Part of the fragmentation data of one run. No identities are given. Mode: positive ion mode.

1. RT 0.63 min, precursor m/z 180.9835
100.9338; 40 | 101.0053; 100 | 102.9999; 30 | 134.9585; 35 | 134.9770; 32 | 141.9866; 31

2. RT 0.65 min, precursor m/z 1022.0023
101.0017; 30 | 103.0564; 27 | 369.8040; 32 | 421.2878; 41 | 450.8004; 32 | 520.4953; 29 | 562.7688; 23 | 584.3175; 23 | 643.2045; 32 | 645.7511; 33 | 677.4949; 23 | 778.7668; 23 | 800.6184; 21 | 808.5617; 22 | 923.7337; 37 | 927.9366; 10 | 929.1799; 13 | 929.7078; 17 | 943.4797; 30 | 943.9866; 100 | 944.3785; 42 | 944.9874; 67 | 945.8042; 23 | 946.0307; 19 | 996.9575; 17

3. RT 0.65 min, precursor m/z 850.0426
175.0363; 14 | 227.9154; 13 | 238.2861; 13 | 247.0227; 20 | 295.9480; 13 | 299.8849; 12 | 299.9228; 14 | 319.9370; 34 | 327.9805; 13 | 410.9873; 11 | 431.9266; 15 | 453.9372; 11 | 471.9481; 19 | 504.5092; 15 | 512.7370; 15 | 527.9094; 9 | 543.9551; 11 | 563.9357; 9 | 563.9722; 15 | 565.2504; 13 | 591.7889; 12 | 612.6932; 10 | 616.7594; 10 | 620.8787; 14 | 659.1623; 9 | 670.8594; 12 | 675.9777; 12 | 676.9924; 17 | 696.9771; 11 | 761.7372; 11 | 768.0068; 10 | 783.3837; 22 | 807.9963; 100 | 808.2052; 11 | 809.0101; 25 | 810.0192; 20

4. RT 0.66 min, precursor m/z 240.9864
115.9794; 12 | 162.9658; 100 | 166.9813; 41 | 180.9899; 34 | 186.2299; 5 | 186.9313; 40 | 194.9090; 37 | 216.9421; 43 | 223.0528; 32

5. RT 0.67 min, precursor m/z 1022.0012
100.9997; 31 | 299.9986; 19 | 318.1394; 10 | 451.7728; 19 | 475.2400; 4 | 492.8822; 31 | 525.8627; 26 | 526.5201; 28 | 528.4995; 31 | 583.7259; 29 | 639.0218; 4 | 657.9824; 29 | 685.8925; 16 | 697.9548; 19 | 726.5143; 22 | 755.8216; 4 | 770.0159; 26 | 782.7153; 24 | 802.9460; 18 | 853.3257; 23 | 863.9635; 34 | 868.9433; 7 | 870.8687; 18 | 889.9850; 20 | 926.3609; 23 | 927.6880; 16 | 943.9924; 100 | 944.9846; 24 | 945.0637; 11 | 954.4299; 17 | 971.0357; 11 | 1005.9327; 28

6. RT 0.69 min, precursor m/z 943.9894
107.9627; 71 | 149.0557; 10 | 193.0905; 10 | 316.9123; 88 | 384.8271; 73 | 491.9150; 67 | 498.7322; 73 | 502.7897; 56 | 592.6754; 77 | 594.7607; 71 | 616.7645; 50 | 655.8655; 54 | 660.8038; 100 | 661.8582; 37 | 677.9769; 85 | 751.9581; 31 | 789.9598; 50 | 902.9882; 46 | 903.0540; 62

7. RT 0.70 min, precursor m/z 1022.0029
101.0018; 15 | 130.9993; 15 | 154.9881; 28 | 438.2953; 17 | 521.1541; 21 | 528.4891; 21 | 582.2843; 9 | 586.4413; 14 | 621.7867; 24 | 646.6417; 12 | 691.7954; 20 | 705.7164; 19 | 708.6062; 16 | 715.2125; 28 | 721.8547; 13 | 729.4250; 9 | 766.2870; 14 | 900.1854; 15 | 942.5081; 17 | 943.2109; 7 | 943.7794; 13 | 943.9965; 100 | 944.9354; 14 | 944.9971; 20 | 945.2597; 9 | 945.8901; 21 | 946.0003; 10 | 946.0554; 15 | 946.4227; 6 | 1008.0172; 16

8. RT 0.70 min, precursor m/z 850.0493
106.8509; 37 | 140.9426; 18 | 245.9322; 44 | 260.8628; 25 | 267.0129; 18 | 339.9430; 20 | 364.9706; 18 | 374.3035; 23 | 420.7692; 15 | 429.9558; 13 | 431.9515; 13 | 432.9490; 18 | 490.9002; 13 | 541.6852; 28 | 557.8316; 26 | 563.9547; 11 | 564.7774; 26 | 567.4340; 9 | 583.9692; 16 | 584.9577; 14 | 592.6318; 13 | 609.6819; 17 | 635.9615; 17 | 641.0410; 25 | 675.9755; 16 | 676.9719; 17 | 681.0535; 11 | 683.2212; 17 | 715.7022; 16 | 807.9789; 100 | 808.9817; 17 | 809.0285; 25 | 811.0483; 9 | 811.9044; 8 | 825.2292; 11 | 837.6310; 15

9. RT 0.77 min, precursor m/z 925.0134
175.9915; 4 | 321.9303; 4 | 565.9610; 6 | 566.9622; 4 | 657.9600; 4 | 677.9778; 9 | 678.9844; 5 | 789.9902; 13 | 791.0036; 4 | 922.0109; 100 | 923.0124; 42

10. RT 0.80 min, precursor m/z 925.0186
256.9652; 3 | 321.9317; 5 | 565.9606; 3 | 677.9761; 10 | 678.9747; 6 | 789.9896; 11 | 922.0079; 100 | 923.0134; 38

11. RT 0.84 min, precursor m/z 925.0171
319.9371; 5 | 321.9301; 3 | 453.9511; 7 | 454.9358; 3 | 565.9588; 7 | 677.9761; 12 | 678.9810; 3 | 789.9945; 15 | 790.9935; 5 | 922.0090; 100 | 923.0097; 35

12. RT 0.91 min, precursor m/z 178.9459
101.0038; 100 | 112.0205; 5 | 119.0236; 60

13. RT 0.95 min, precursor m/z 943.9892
300.9440; 30 | 322.9786; 24 | 330.8741; 18 | 363.9067; 41 | 373.2491; 34 | 377.4599; 32 | 382.3829; 37 | 397.4743; 47 | 401.8312; 29 | 510.9539; 20 | 520.4863; 38 | 524.3713; 30 | 546.9277; 36 | 583.6442; 32 | 618.7728; 27 | 666.7623; 26 | 745.6675; 47 | 885.9877; 37 | 920.7721; 25 | 943.9982; 100

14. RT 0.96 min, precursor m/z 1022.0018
101.0046; 33 | 302.9620; 4 | 450.3315; 29 | 519.4742; 39 | 550.2281; 28 | 617.8424; 27 | 636.3680; 32 | 681.7756; 11 | 703.4974; 4 | 747.6526; 19 | 758.8287; 28 | 774.6843; 34 | 795.0753; 35 | 875.5563; 34 | 916.5072; 15 | 929.8718; 23 | 943.7244; 46 | 943.9874; 100 | 944.9415; 18 | 945.0099; 32 | 945.2168; 11 | 945.4126; 22 | 946.2573; 35 | 968.2035; 25

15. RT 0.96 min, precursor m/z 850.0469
231.9051; 14 | 243.0783; 29 | 275.9192; 32 | 319.9311; 21 | 340.3559; 4 | 416.8061; 22 | 472.9561; 36 | 475.8476; 15 | 478.7131; 16 | 503.9730; 17 | 530.2007; 4 | 537.6834; 4 | 543.9807; 31 | 561.7636; 16 | 563.9594; 24 | 566.6851; 20 | 655.9623; 30 | 657.9876; 18 | 669.7567; 15 | 670.7048; 26 | 675.9768; 38 | 675.9889; 69 | 695.9686; 22 | 716.0377; 19 | 723.2296; 17 | 774.3686; 26 | 806.9101; 24 | 808.0208; 100 | 809.0161; 56 | 809.4676; 12

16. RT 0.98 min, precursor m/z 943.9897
133.9798; 13 | 135.0069; 21 | 214.9065; 25 | 343.1983; 14 | 427.2897; 21 | 431.9514; 19 | 442.4803; 13 | 454.4971; 12 | 467.1049; 27 | 508.0157; 26 | 510.8054; 17 | 545.9413; 17 | 550.0134; 13 | 552.3404; 22 | 662.0936; 21 | 671.7404; 19 | 721.8278; 25 | 762.6108; 20 | 785.6526; 12 | 792.4341; 26 | 798.4292; 9 | 802.5400; 6 | 844.1180; 15 | 901.9835; 14 | 921.1707; 5 | 934.5325; 7 | 943.9960; 100

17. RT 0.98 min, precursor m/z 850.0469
183.7961; 21 | 199.9878; 17 | 234.9551; 11 | 266.9283; 17 | 359.9422; 19 | 375.9224; 13 | 388.9847; 18 | 410.8865; 6 | 457.8256; 13 | 471.9784; 20 | 523.9748; 14 | 547.8636; 20 | 552.0223; 12 | 560.7451; 9 | 583.9885; 16 | 592.8643; 19 | 606.8495; 9 | 635.9664; 17 | 655.9877; 9 | 657.1862; 24 | 669.9730; 8 | 675.8278; 22 | 675.9519; 16 | 675.9933; 11 | 693.9998; 23 | 695.9745; 21 | 701.2028; 12 | 725.7849; 12 | 787.6846; 10 | 790.9949; 9 | 807.8601; 13 | 807.9873; 100 | 809.0002; 16 | 809.9659; 16 | 810.0225; 17 | 850.0555; 11

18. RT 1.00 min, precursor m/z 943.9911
201.0448; 20 | 288.9231; 18 | 321.3282; 18 | 331.7219; 5 | 386.4766; 22 | 386.9854; 34 | 399.7115; 13 | 481.9018; 6 | 492.7630; 16 | 498.9901; 25 | 507.4956; 23 | 509.0302; 23 | 511.7821; 13 | 527.9050; 8 | 528.6964; 9 | 535.1366; 20 | 563.7373; 16 | 565.9700; 12 | 570.9003; 9 | 579.9765; 26 | 601.7222; 24 | 611.7576; 13 | 621.3253; 13 | 657.9673; 20 | 684.6422; 11 | 691.1151; 25 | 702.5687; 6 | 715.8514; 19 | 718.1537; 18 | 718.7672; 6 | 727.1960; 14 | 731.8191; 17 | 740.6650; 10 | 788.7744; 16 | 902.0076; 12 | 943.9902; 100

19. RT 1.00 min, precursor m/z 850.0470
111.9783; 19 | 149.9891; 18 | 155.9758; 24 | 175.9883; 19 | 239.0579; 15 | 254.9719; 15 | 276.9616; 17 | 288.0002; 15 | 346.9845; 13 | 359.9340; 12 | 364.6779; 10 | 414.9836; 11 | 443.9680; 14 | 461.0081; 12 | 487.2206; 10 | 523.7973; 15 | 534.5474; 11 | 543.9485; 18 | 548.2645; 8 | 552.0131; 15 | 563.9690; 20 | 567.7518; 15 | 569.7643; 16 | 585.7860; 12 | 599.8635; 10 | 602.8700; 16 | 620.8640; 12 | 633.8151; 17 | 635.0233; 15 | 635.9364; 14 | 675.9857; 13 | 693.9918; 13 | 791.6725; 13 | 808.0029; 100 | 809.0236; 55 | 833.4428; 8

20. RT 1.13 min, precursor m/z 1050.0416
129.0486; 100 | 452.8690; 27 | 556.1684; 27 | 682.6590; 23 | 686.0330; 18 | 692.9472; 23 | 727.2062; 8 | 761.6435; 24 | 789.9985; 18 | 808.8727; 15 | 842.4762; 21 | 881.9396; 37 | 1005.9765; 15 | 1006.1091; 30 | 1024.0099; 21

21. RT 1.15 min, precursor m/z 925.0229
453.9565; 4 | 565.9656; 4 | 677.9747; 7 | 678.9779; 4 | 789.9904; 11 | 922.0084; 100 | 923.0109; 28

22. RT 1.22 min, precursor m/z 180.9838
95.9439; 25 | 97.9192; 5 | 97.9664; 22 | 101.0024; 100 | 165.0145; 44

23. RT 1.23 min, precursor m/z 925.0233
341.9237; 3 | 565.9678; 5 | 677.9789; 12 | 789.9908; 10 | 790.9948; 5 | 922.0109; 100 | 923.0138; 32

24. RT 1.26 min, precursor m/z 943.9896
158.9630; 31 | 350.7653; 18 | 372.9224; 24 | 401.1214; 13 | 424.4804; 26 | 442.4763; 10 | 464.9653; 21 | 556.7228; 29 | 618.8176; 14 | 660.9420; 18 | 665.7350; 40 | 683.9134; 24 | 788.1541; 8 | 853.4772; 18 | 853.7098; 18 | 903.2007; 4 | 922.7543; 16 | 943.9968; 100

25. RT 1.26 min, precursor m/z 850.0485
173.9952; 30 | 238.9626; 28 | 328.9618; 44 | 389.2479; 18 | 432.8869; 48 | 450.5301; 26 | 481.9106; 45 | 524.8364; 34 | 525.1511; 34 | 536.5788; 30 | 541.9587; 28 | 563.9519; 39 | 573.7573; 20 | 610.6948; 31 | 661.3207; 37 | 663.8465; 17 | 675.9520; 33 | 676.0350; 25 | 676.9979; 29 | 694.0327; 24 | 696.9774; 28 | 714.2867; 30 | 807.9986; 100 | 808.9819; 54 | 809.9702; 29 | 810.0172; 20 | 811.0145; 14 | 816.9655; 17 | 817.1873; 18

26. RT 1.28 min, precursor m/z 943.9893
100.9978; 22 | 107.9607; 33 | 121.8434; 20 | 338.9677; 19 | 339.1253; 11 | 461.8163; 19 | 465.5493; 4 | 486.3425; 34 | 540.9122; 29 | 591.1116; 37 | 647.7914; 21 | 654.8315; 19 | 661.6741; 23 | 674.4628; 22 | 718.7354; 24 | 796.9738; 20 | 830.0220; 25 | 882.9929; 14 | 942.3190; 30 | 943.9951; 100

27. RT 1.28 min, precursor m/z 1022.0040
115.0318; 22 | 431.7655; 20 | 437.2003; 12 | 482.6581; 18 | 486.9792; 13 | 520.9952; 21 | 524.0253; 31 | 526.5159; 14 | 528.4998; 22 | 541.1946; 19 | 547.1421; 12 | 594.4455; 16 | 622.9538; 18 | 668.9074; 20 | 763.8528; 11 | 779.7118; 6 | 780.6735; 14 | 790.0049; 11 | 915.8268; 12 | 921.0383; 16 | 923.0206; 8 | 943.9899; 100 | 944.2935; 19 | 945.0261; 22 | 945.9456; 7 | 946.9926; 12 | 950.5790; 5 | 956.6699; 5 | 1015.4941; 6

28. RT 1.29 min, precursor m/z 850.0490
176.0438; 40 | 237.9729; 34 | 245.9354; 29 | 257.9586; 21 | 268.0222; 35 | 287.9733; 24 | 319.9348; 34 | 320.9289; 48 | 347.9232; 43 | 408.8679; 24 | 411.9525; 25 | 414.2664; 33 | 446.7740; 22 | 503.9509; 32 | 539.8018; 35 | 543.9948; 31 | 563.9644; 30 | 564.9432; 36 | 595.8536; 21 | 619.8381; 37 | 655.9637; 21 | 675.9368; 32 | 675.9763; 32 | 676.9877; 23 | 680.8720; 31 | 746.0701; 25 | 765.9567; 34 | 778.7339; 32 | 791.9921; 35 | 807.9949; 100 | 808.1038; 25 | 808.1661; 80 | 809.0106; 25 | 809.0773; 29 | 809.5303; 33 | 809.7172; 24

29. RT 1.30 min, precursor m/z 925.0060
321.9290; 3 | 453.9489; 3 | 565.9688; 6 | 677.9746; 12 | 789.9907; 8 | 790.9897; 5 | 922.0121; 100 | 923.0113; 33

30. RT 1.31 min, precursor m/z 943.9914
208.9581; 18 | 395.8926; 19 | 424.4844; 18 | 434.9516; 15 | 441.1250; 15 | 466.8168; 27 | 471.2350; 8 | 499.1190; 11 | 500.0087; 5 | 500.5028; 6 | 530.4368; 3 | 540.1161; 3 | 554.1147; 14 | 582.7839; 21 | 615.7861; 24 | 631.8524; 26 | 645.8271; 13 | 816.1066; 14 | 865.0053; 21 | 900.5616; 11 | 902.0076; 13 | 902.9942; 25 | 908.2170; 8 | 924.8049; 7 | 928.8161; 8 | 943.9901; 100

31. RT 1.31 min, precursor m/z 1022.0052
176.0701; 22 | 342.3877; 25 | 499.5237; 32 | 515.5081; 21 | 519.4879; 40 | 520.4991; 24 | 526.5248; 25 | 553.7119; 30 | 559.8595; 21 | 575.7709; 29 | 599.7513; 24 | 622.8691; 7 | 678.5004; 21 | 682.1447; 9 | 682.8102; 23 | 684.7203; 26 | 705.7693; 22 | 746.7659; 25 | 789.9598; 34 | 845.9175; 44 | 926.2763; 23 | 943.9875; 100 | 944.0609; 44 | 944.2504; 12 | 945.0017; 77 | 945.0544; 23 | 946.2207; 14 | 946.7167; 16 | 949.0759; 12

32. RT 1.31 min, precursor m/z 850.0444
106.9682; 25 | 205.1206; 24 | 243.9200; 22 | 263.0340; 14 | 301.2617; 13 | 328.0166; 18 | 333.3806; 19 | 341.9643; 15 | 440.9160; 13 | 484.8336; 14 | 491.9150; 9 | 518.7578; 20 | 543.9946; 21 | 563.9358; 23 | 563.9689; 27 | 564.9855; 24 | 583.9665; 14 | 591.8084; 18 | 616.6903; 17 | 628.9689; 18 | 636.8401; 28 | 658.5137; 8 | 675.9750; 27 | 702.0939; 12 | 709.0408; 5 | 726.4823; 10 | 777.4789; 36 | 808.0007; 100 | 808.9911; 21 | 815.5551; 10 | 816.0781; 18

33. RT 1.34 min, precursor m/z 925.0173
229.9226; 3 | 250.9115; 3 | 321.9279; 3 | 341.9427; 4 | 433.9436; 4 | 565.9607; 4 | 677.9781; 10 | 678.9800; 5 | 789.9888; 11 | 790.9955; 4 | 922.0114; 100 | 923.0103; 35 | 925.0241; 4

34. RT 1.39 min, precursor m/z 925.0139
321.9326; 5 | 453.9472; 3 | 565.9648; 4 | 677.9781; 11 | 789.9930; 10 | 790.9903; 5 | 922.0100; 100 | 923.0125; 37

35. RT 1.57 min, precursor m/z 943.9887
175.0338; 8 | 227.0599; 22 | 227.1739; 4 | 276.1111; 13 | 317.2526; 5 | 342.9736; 17 | 378.9618; 21 | 383.4346; 20 | 415.8152; 18 | 565.9748; 14 | 566.7990; 12 | 600.7169; 9 | 600.8047; 19 | 619.7982; 23 | 657.9418; 10 | 659.8270; 10 | 659.9752; 6 | 671.9787; 13 | 700.5444; 3 | 712.9521; 14 | 758.4506; 18 | 791.0063; 14 | 857.1151; 5 | 886.0115; 14 | 891.2445; 7 | 922.0410; 12 | 943.9863; 100

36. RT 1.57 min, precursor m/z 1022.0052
128.1334; 3 | 167.0663; 28 | 448.8334; 33 | 519.8237; 28 | 528.9847; 26 | 568.1455; 30 | 587.5167; 15 | 595.7854; 10 | 606.6437; 22 | 619.8081; 21 | 673.0833; 17 | 703.6981; 26 | 758.6753; 10 | 775.6985; 19 | 775.7540; 28 | 922.0229; 17 | 943.5778; 15 | 943.9801; 100 | 945.0045; 17 | 945.2231; 12 | 945.5719; 8 | 946.8576; 7 | 949.8977; 13 | 951.9845; 27 | 956.6450; 20

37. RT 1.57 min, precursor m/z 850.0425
124.0237; 43 | 156.9443; 35 | 165.0541; 5 | 258.9665; 44 | 327.9157; 11 | 359.7385; 27 | 392.9360; 22 | 394.2904; 32 | 428.9742; 30 | 518.7759; 40 | 523.9567; 37 | 552.0225; 26 | 564.0028; 45 | 648.7692; 29 | 669.8907; 18 | 671.6072; 41 | 671.9941; 35 | 675.9470; 24 | 675.9935; 35 | 680.1605; 24 | 682.3215; 20 | 693.9907; 18 | 695.9897; 36 | 698.6965; 36 | 806.6445; 40 | 807.9951; 100 | 808.5620; 33 | 808.6695; 16 | 808.9865; 24 | 809.1790; 24 | 811.3715; 15 | 816.6013; 24 | 817.7848; 16

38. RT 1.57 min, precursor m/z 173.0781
138.9483; 43 | 156.9692; 100 | 160.0942; 45

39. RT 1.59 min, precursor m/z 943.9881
107.9648; 16 | 217.0447; 34 | 279.0522; 26 | 361.2310; 13 | 475.8779; 3 | 495.1603; 10 | 507.9977; 31 | 527.7219; 21 | 602.8405; 28 | 738.6619; 19 | 739.7550; 28 | 766.9095; 12 | 883.4596; 18 | 902.0204; 14 | 918.1708; 13 | 927.9608; 11 | 941.1396; 33 | 942.0129; 30 | 943.9946; 100

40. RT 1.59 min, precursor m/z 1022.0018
139.0350; 30 | 317.8873; 27 | 459.6927; 38 | 459.7951; 12 | 578.7642; 14 | 579.8181; 32 | 742.2635; 14 | 743.1965; 8 | 774.6731; 21 | 782.3701; 24 | 790.0099; 26 | 832.9427; 42 | 846.6121; 18 | 862.5716; 22 | 864.8763; 34 | 879.6067; 26 | 913.9600; 4 | 927.7546; 11 | 943.9866; 100 | 945.0092; 22 | 945.3512; 22 | 945.9949; 23 | 946.3612; 17 | 947.2921; 12 | 951.8183; 7 | 967.5655; 33

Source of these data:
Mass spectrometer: maXis
Preparation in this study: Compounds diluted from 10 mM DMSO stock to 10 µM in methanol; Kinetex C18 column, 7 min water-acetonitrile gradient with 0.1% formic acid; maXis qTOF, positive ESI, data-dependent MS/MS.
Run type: standard
Material: natural product library compound MLS000697730
Method: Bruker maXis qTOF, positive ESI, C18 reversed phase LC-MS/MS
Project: NIH Natural Products Library
